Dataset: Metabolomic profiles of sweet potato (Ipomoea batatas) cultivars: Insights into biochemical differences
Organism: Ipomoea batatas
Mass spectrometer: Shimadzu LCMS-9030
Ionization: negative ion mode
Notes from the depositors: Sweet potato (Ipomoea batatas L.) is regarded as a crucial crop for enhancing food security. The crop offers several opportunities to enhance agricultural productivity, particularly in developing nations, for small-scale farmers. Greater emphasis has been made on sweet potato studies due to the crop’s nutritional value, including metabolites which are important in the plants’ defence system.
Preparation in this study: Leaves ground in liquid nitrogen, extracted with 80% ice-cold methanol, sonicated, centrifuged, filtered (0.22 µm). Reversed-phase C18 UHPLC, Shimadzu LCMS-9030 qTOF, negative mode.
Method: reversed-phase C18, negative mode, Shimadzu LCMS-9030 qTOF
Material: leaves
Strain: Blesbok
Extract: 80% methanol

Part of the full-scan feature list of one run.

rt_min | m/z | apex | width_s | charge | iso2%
4.30 | 547.186 | 1.0e3 | 4 | - | -
4.30 | 537.329 | 1.0e3 | 5 | - | -
4.30 | 589.194 | 2.2e3 | 5 | 1 | -
4.30 | 379.123 | 2.1e3 | 2 | - | -
4.30 | 547.313 | 1.5e3 | 7 | 1 | -
4.30 | 417.249 | 1.1e3 | 4 | - | -
4.30 | 770.305 | 1.0e3 | 4 | - | -
4.30 | 776.234 | 8.6e2 | 4 | - | -
4.31 | 494.213 | 1.9e3 | 6 | - | -
4.31 | 641.342 | 9.3e2 | 4 | 2 | -
4.31 | 454.229 | 9.2e2 | 4 | - | -
4.31 | 537.226 | 1.8e3 | 7 | - | -
4.31 | 469.176 | 1.7e3 | 7 | - | -
4.31 | 756.251 | 1.7e3 | 4 | - | -
4.31 | 515.255 | 1.4e3 | 2 | - | -
4.31 | 904.670 | 9.0e2 | 5 | - | -
4.31 | 453.172 | 3.3e3 | 5 | - | -
4.31 | 495.205 | 1.2e3 | 1 | - | -
4.31 | 689.249 | 1.0e3 | 3 | - | -
4.31 | 601.192 | 9.5e2 | 7 | - | -
4.32 | 669.277 | 1.3e3 | 9 | - | -
4.32 | 209.118 | 1.2e3 | 3 | - | -
4.32 | 615.173 | 8.2e2 | 5 | - | -
4.32 | 966.664 | 3.0e3 | 5 | - | -
4.32 | 711.360 | 2.1e3 | 6 | - | -
4.32 | 317.143 | 2.0e3 | 5 | - | -
4.32 | 305.062 | 1.8e3 | 4 | - | -
4.32 | 775.229 | 1.7e3 | 6 | - | -
4.32 | 903.667 | 1.6e3 | 4 | - | -
4.32 | 404.970 | 1.4e3 | 4 | - | -
4.32 | 371.032 | 1.3e3 | 5 | - | -
4.32 | 699.270 | 1.3e3 | 5 | - | -
4.32 | 950.871 | 9.7e2 | 2 | - | -
4.32 | 757.248 | 9.6e2 | 3 | - | -
4.32 | 387.203 | 9.4e2 | 4 | - | -
4.32 | 648.221 | 1.4e3 | 5 | - | -
4.32 | 623.239 | 1.2e3 | 4 | - | -
4.32 | 385.027 | 9.7e2 | 4 | - | -
4.33 | 743.259 | 3.3e3 | 5 | 1 | -
4.33 | 621.221 | 2.0e3 | 5 | - | -
4.33 | 379.144 | 8.4e2 | 1 | - | -
4.33 | 511.182 | 2.5e3 | 6 | 1 | -
4.33 | 467.193 | 1.4e3 | 6 | - | -
4.33 | 712.364 | 1.1e3 | 5 | - | -
4.34 | 967.666 | 2.0e3 | 4 | 1 | -
4.34 | 753.375 | 1.0e3 | 1 | - | -
4.34 | 615.248 | 9.9e2 | 7 | - | -
4.34 | 711.268 | 2.9e3 | 6 | 1 | -
4.34 | 677.284 | 1.1e3 | 13 | - | -
4.34 | 709.345 | 3.0e3 | 6 | 1 | -
4.34 | 483.200 | 2.8e3 | 2 | - | -
4.34 | 565.236 | 1.6e3 | 6 | - | -
4.34 | 695.273 | 1.4e3 | 4 | - | -
4.34 | 707.332 | 1.1e3 | 8 | - | -
4.34 | 495.235 | 1.0e3 | 2 | - | -
4.34 | 678.234 | 9.1e2 | 6 | - | -
4.35 | 679.298 | 8.6e2 | 6 | - | -
4.35 | 417.214 | 3.1e3 | 5 | 1 | -
4.35 | 390.193 | 2.9e3 | 5 | - | -
4.35 | 535.314 | 1.9e3 | 11 | - | -
4.35 | 533.298 | 1.3e3 | 4 | - | -
4.35 | 371.138 | 1.2e3 | 5 | - | -
4.35 | 461.203 | 1.1e3 | 5 | - | -
4.35 | 676.298 | 1.1e3 | 3 | - | -
4.36 | 483.202 | 2.7e3 | 7 | - | -
4.36 | 400.182 | 1.4e3 | 6 | - | -
4.36 | 762.301 | 9.6e2 | 2 | - | -
4.36 | 642.268 | 9.4e2 | 7 | - | -
4.36 | 563.247 | 9.1e2 | 5 | - | -
4.36 | 391.197 | 1.3e3 | 6 | - | -
4.36 | 781.272 | 1.5e3 | 6 | - | -
4.36 | 381.014 | 1.3e3 | 2 | - | -
4.36 | 683.274 | 1.2e3 | 4 | - | -
4.36 | 485.200 | 1.2e3 | 6 | - | -
4.36 | 703.297 | 8.7e2 | 5 | - | -
4.36 | 507.242 | 8.7e2 | 2 | - | -
4.37 | 675.291 | 3.4e3 | 4 | - | -
4.37 | 433.208 | 3.1e3 | 12 | - | -
4.37 | 367.153 | 1.9e3 | 6 | - | -
4.37 | 641.263 | 2.0e3 | 6 | - | -
4.38 | 380.994 | 1.3e3 | 10 | - | -
4.38 | 687.234 | 1.3e3 | 4 | - | -
4.38 | 705.249 | 1.2e3 | 1 | - | -
4.38 | 745.218 | 1.0e3 | 6 | - | -
4.38 | 717.303 | 2.3e3 | 3 | - | -
4.38 | 505.229 | 1.4e3 | 9 | 1 | -
4.38 | 679.371 | 8.7e2 | 4 | - | -
4.38 | 782.275 | 8.4e2 | 5 | - | -
4.38 | 494.228 | 3.3e3 | 2 | - | -
4.38 | 447.224 | 1.4e3 | 11 | - | -
4.38 | 572.253 | 1.0e3 | 5 | - | -
4.38 | 477.181 | 9.5e2 | 24 | - | -
4.39 | 495.260 | 1.6e3 | 4 | - | -
4.39 | 737.283 | 1.5e3 | 7 | - | -
4.39 | 484.204 | 8.6e2 | 4 | - | -
4.39 | 761.295 | 3.1e3 | 5 | - | -
4.39 | 583.217 | 1.3e3 | 2 | - | -
4.39 | 677.248 | 1.1e3 | 4 | - | -
4.39 | 727.263 | 1.4e3 | 6 | 1 | -
4.39 | 458.186 | 9.0e2 | 6 | - | -
